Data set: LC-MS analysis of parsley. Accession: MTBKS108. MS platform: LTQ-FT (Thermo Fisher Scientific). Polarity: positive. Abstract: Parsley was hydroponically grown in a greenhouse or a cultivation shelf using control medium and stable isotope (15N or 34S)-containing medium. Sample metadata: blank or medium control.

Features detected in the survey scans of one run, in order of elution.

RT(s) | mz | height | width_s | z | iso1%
6160 | 266.2327 | 1.7e4 | 9 | - | -
6160 | 452.3852 | 1.0e4 | 19 | - | -
6164 | 526.2176 | 2.6e4 | 19 | - | -
6164 | 690.6611 | 1.6e4 | 15 | - | -
6164 | 850.0297 | 1.2e4 | 23 | - | -
6168 | 249.2061 | 1.3e4 | 15 | - | -
6168 | 696.4768 | 1.2e4 | 33 | - | -
6170 | 581.5902 | 2.5e4 | 10 | - | -
6170 | 613.8996 | 1.7e4 | 17 | - | -
6170 | 690.6319 | 1.5e4 | 15 | - | -
6174 | 554.1767 | 5.1e4 | 15 | 1 | 29
6174 | 736.7046 | 2.0e4 | 25 | - | -
6179 | 650.5482 | 1.0e4 | 17 | - | -
6181 | 480.4569 | 2.1e4 | 40 | - | -
6181 | 1055.3014 | 1.1e4 | 50 | - | -
6183 | 581.6023 | 3.0e4 | 17 | - | -
6183 | 526.2137 | 2.8e4 | 29 | - | -
6183 | 690.6480 | 2.0e4 | 38 | - | -
6183 | 613.9118 | 2.0e4 | 40 | - | -
6183 | 552.5226 | 1.8e4 | 21 | - | -
6183 | 442.0237 | 1.4e4 | 23 | - | -
6183 | 249.2062 | 1.0e4 | 21 | - | -
6185 | 526.2062 | 1.9e4 | 13 | - | -
6185 | 480.4516 | 1.5e4 | 13 | - | -
6187 | 938.8661 | 1.0e4 | 42 | - | -
6189 | 409.2695 | 1.0e4 | 38 | - | -
6191 | 581.5650 | 2.1e4 | 10 | - | -
6191 | 581.5565 | 1.5e4 | 8 | - | -
6191 | 649.9706 | 1.3e4 | 6 | - | -
6193 | 506.2965 | 1.2e4 | 13 | - | -
6196 | 581.5735 | 3.0e4 | 27 | - | -
6196 | 649.9912 | 2.9e4 | 21 | - | -
6196 | 526.1882 | 2.9e4 | 13 | - | -
6196 | 480.4343 | 2.1e4 | 13 | - | -
6196 | 442.0019 | 1.3e4 | 25 | - | -
6196 | 409.2605 | 1.1e4 | 13 | - | -
6198 | 536.1660 | 3.2e4 | 36 | - | -
6198 | 266.2328 | 2.3e4 | 40 | - | -
6198 | 442.0095 | 1.3e4 | 17 | - | -
6198 | 557.0955 | 1.1e4 | 38 | - | -
6200 | 480.4441 | 2.1e4 | 50 | - | -
6200 | 249.2062 | 1.1e4 | 40 | - | -
6200 | 502.2832 | 1.1e4 | 86 | - | -
6200 | 920.8227 | 1.1e4 | 23 | - | -
6202 | 526.1818 | 2.8e4 | 15 | - | -
6202 | 613.8751 | 1.9e4 | 15 | - | -
6202 | 736.6485 | 1.8e4 | 17 | - | -
6202 | 690.6082 | 1.7e4 | 15 | - | -
6202 | 552.4962 | 1.6e4 | 29 | - | -
6202 | 409.2549 | 1.1e4 | 19 | - | -
6204 | 613.9107 | 1.3e4 | 17 | - | -
6206 | 610.1849 | 1.1e5 | 46 | - | -
6206 | 736.6711 | 1.9e4 | 19 | - | -
6206 | 690.6325 | 1.9e4 | 33 | - | -
6206 | 1104.9835 | 1.5e4 | 31 | - | -
6206 | 850.0001 | 1.4e4 | 31 | - | -
6206 | 537.1651 | 1.1e4 | 31 | - | -
6206 | 789.2884 | 1.1e4 | 84 | - | -
6208 | 649.9967 | 2.0e4 | 15 | - | -
6210 | 581.5836 | 3.2e4 | 17 | - | -
6210 | 612.1816 | 2.8e4 | 46 | 1 | 43
6210 | 526.1978 | 2.7e4 | 17 | - | -
6210 | 650.0080 | 2.6e4 | 25 | - | -
6210 | 613.8963 | 2.1e4 | 25 | - | -
6214 | 611.1840 | 3.4e4 | 52 | 1 | 17
6214 | 650.0386 | 1.4e4 | 29 | - | -
6218 | 464.2859 | 1.1e4 | 61 | - | -
6221 | 526.2144 | 2.0e4 | 17 | - | -
6223 | 850.0145 | 1.4e4 | 10 | - | -
6227 | 736.6953 | 1.9e4 | 15 | - | -
6227 | 1381.2547 | 1.8e4 | 15 | - | -
6227 | 690.6538 | 1.3e4 | 15 | - | -
6227 | 850.0290 | 1.2e4 | 17 | - | -
6227 | 456.4053 | 1.0e4 | 29 | - | -
6227 | 1004.5687 | 1.0e4 | 15 | - | -
6229 | 392.2284 | 1.2e4 | 21 | - | -
6229 | 442.0154 | 1.1e4 | 19 | - | -
6229 | 506.2966 | 1.0e4 | 61 | - | -
6231 | 480.4469 | 2.3e4 | 50 | - | -
6233 | 581.5962 | 2.9e4 | 15 | - | -
6233 | 650.0166 | 2.8e4 | 19 | - | -
6233 | 352.3211 | 1.4e4 | 27 | - | -
6235 | 476.2858 | 1.1e4 | 44 | - | -
6237 | 271.1881 | 3.3e4 | 149 | - | -
6237 | 409.2704 | 1.2e4 | 96 | - | -
6239 | 266.2327 | 2.4e4 | 46 | - | -
6239 | 526.2135 | 2.4e4 | 27 | - | -
6239 | 552.5227 | 1.3e4 | 10 | - | -
6241 | 526.2321 | 1.3e4 | 19 | - | -
6241 | 409.2784 | 1.0e4 | 19 | - | -
6244 | 1056.2982 | 1.0e4 | 84 | - | -
6246 | 613.8948 | 2.1e4 | 13 | - | -
6246 | 690.6300 | 1.8e4 | 13 | - | -
6248 | 581.5845 | 2.5e4 | 13 | - | -
6248 | 526.1996 | 2.5e4 | 15 | - | -
6248 | 552.5110 | 1.7e4 | 69 | - | -
6252 | 256.2636 | 2.2e4 | 15 | - | -
6252 | 1105.0209 | 1.6e4 | 11 | - | -
6254 | 672.5267 | 1.1e4 | 21 | - | -
6256 | 526.2161 | 2.6e4 | 19 | - | -
6260 | 581.5737 | 2.5e4 | 23 | - | -
6260 | 649.9937 | 2.2e4 | 32 | - | -
6260 | 1104.9489 | 1.3e4 | 21 | - | -
6260 | 581.5556 | 1.1e4 | 17 | - | -
6260 | 649.9725 | 1.0e4 | 13 | - | -
6262 | 613.8825 | 1.8e4 | 19 | - | -
6262 | 480.4311 | 1.8e4 | 15 | - | -
6265 | 516.9739 | 1.9e4 | 297 | - | -
6265 | 1104.9790 | 1.6e4 | 44 | - | -
6265 | 520.7155 | 1.5e4 | 21 | - | -
6265 | 671.9642 | 1.2e4 | 153 | - | -
6265 | 845.0791 | 1.2e4 | 295 | - | -
6265 | 751.7733 | 1.1e4 | 73 | - | -
6267 | 628.4996 | 1.5e4 | 9 | - | -
6269 | 581.5906 | 3.0e4 | 17 | - | -
6269 | 650.0128 | 2.6e4 | 34 | - | -
6271 | 526.2179 | 2.3e4 | 13 | - | -
6271 | 249.2062 | 1.2e4 | 44 | - | -
6273 | 526.2051 | 2.6e4 | 13 | - | -
6273 | 552.5184 | 1.6e4 | 33 | - | -
6273 | 850.0084 | 1.5e4 | 10 | - | -
6273 | 502.2871 | 1.1e4 | 46 | - | -
6275 | 584.4740 | 1.5e4 | 17 | - | -
6277 | 686.5569 | 1.0e4 | 44 | - | -
6277 | 508.3120 | 1.0e4 | 92 | - | -
6279 | 581.5773 | 3.0e4 | 12 | - | -
6279 | 266.2328 | 2.5e4 | 29 | - | -
6279 | 650.0005 | 2.5e4 | 10 | - | -
6279 | 613.8862 | 2.1e4 | 17 | - | -
6279 | 442.0008 | 1.5e4 | 23 | - | -
6279 | 849.9836 | 1.3e4 | 13 | - | -
6279 | 354.3368 | 1.1e4 | 21 | - | -
6279 | 409.2632 | 1.0e4 | 44 | - | -
6281 | 526.1889 | 3.1e4 | 12 | - | -
6281 | 480.4369 | 2.1e4 | 12 | - | -
6281 | 1004.5261 | 1.1e4 | 8 | - | -
6283 | 690.6142 | 1.9e4 | 19 | - | -
6283 | 552.4990 | 1.7e4 | 14 | - | -
6283 | 594.5646 | 1.3e4 | 17 | 1 | 49
6283 | 1054.2997 | 1.3e4 | 145 | - | -
6283 | 502.2762 | 1.2e4 | 23 | - | -
6283 | 409.2588 | 1.0e4 | 21 | - | -
6285 | 282.2792 | 1.8e5 | 17 | 1 | 15
6285 | 526.2095 | 2.3e4 | 30 | - | -
6285 | 409.2755 | 1.1e4 | 43 | - | -
6288 | 650.0345 | 2.1e4 | 17 | - | -
6288 | 540.4475 | 1.9e4 | 13 | - | -
6290 | 581.6121 | 2.3e4 | 11 | - | -
6290 | 526.2221 | 2.0e4 | 13 | - | -
6290 | 613.9240 | 1.6e4 | 13 | - | -
6290 | 1105.0102 | 1.5e4 | 24 | - | -
6290 | 480.4652 | 1.5e4 | 17 | - | -
6290 | 552.5326 | 1.3e4 | 15 | - | -
6290 | 1343.8833 | 1.3e4 | 161 | - | -
6290 | 836.5574 | 1.2e4 | 17 | - | -
6290 | 442.0174 | 1.1e4 | 21 | - | -
6290 | 1004.5602 | 1.1e4 | 20 | - | -
6290 | 483.2570 | 1.0e4 | 75 | - | -
6292 | 581.6271 | 1.9e4 | 10 | - | -
6292 | 526.2315 | 1.6e4 | 15 | - | -
6292 | 442.0263 | 1.1e4 | 15 | - | -
6294 | 736.6868 | 1.7e4 | 31 | - | -
6294 | 450.2700 | 1.5e4 | 38 | - | -
6294 | 850.0187 | 1.2e4 | 26 | - | -
6294 | 1227.7797 | 1.0e4 | 20 | - | -
6296 | 496.4215 | 1.8e4 | 8 | - | -
6296 | 480.4435 | 1.6e4 | 25 | - | -
6296 | 613.8957 | 1.6e4 | 16 | - | -
6296 | 690.6318 | 1.3e4 | 13 | - | -
6298 | 650.0187 | 2.8e4 | 28 | - | -
6298 | 480.4518 | 2.1e4 | 30 | - | -
6298 | 613.9072 | 2.0e4 | 23 | - | -
6298 | 690.6402 | 1.9e4 | 33 | - | -
6298 | 442.0114 | 1.6e4 | 19 | - | -
6300 | 581.5987 | 2.6e4 | 31 | - | -
6306 | 512.2726 | 2.7e4 | 7 | - | -
6306 | 354.3187 | 2.5e4 | 9 | 1 | 18
6306 | 681.4816 | 2.5e4 | 12 | - | -
6306 | 471.2461 | 1.7e4 | 11 | 1 | 16
6306 | 395.2202 | 1.4e4 | 7 | - | -
6308 | 438.2175 | 5.0e4 | 9 | 1 | 18
6308 | 466.2488 | 3.7e4 | 9 | - | -
6308 | 676.4835 | 2.9e4 | 9 | - | -
6308 | 391.2843 | 2.9e4 | 11 | 1 | 30
6308 | 648.4520 | 2.1e4 | 9 | - | -
6308 | 452.2695 | 1.7e4 | 10 | 1 | 27
6308 | 227.9828 | 1.3e4 | 9 | - | -
6308 | 182.9847 | 1.2e4 | 6 | - | -
6308 | 480.3008 | 1.2e4 | 6 | - | -
6308 | 413.2660 | 1.1e4 | 27 | - | -
6312 | 581.5767 | 1.0e4 | 15 | - | -
6314 | 324.2069 | 1.6e4 | 27 | - | -
6318 | 581.5938 | 1.5e4 | 22 | - | -
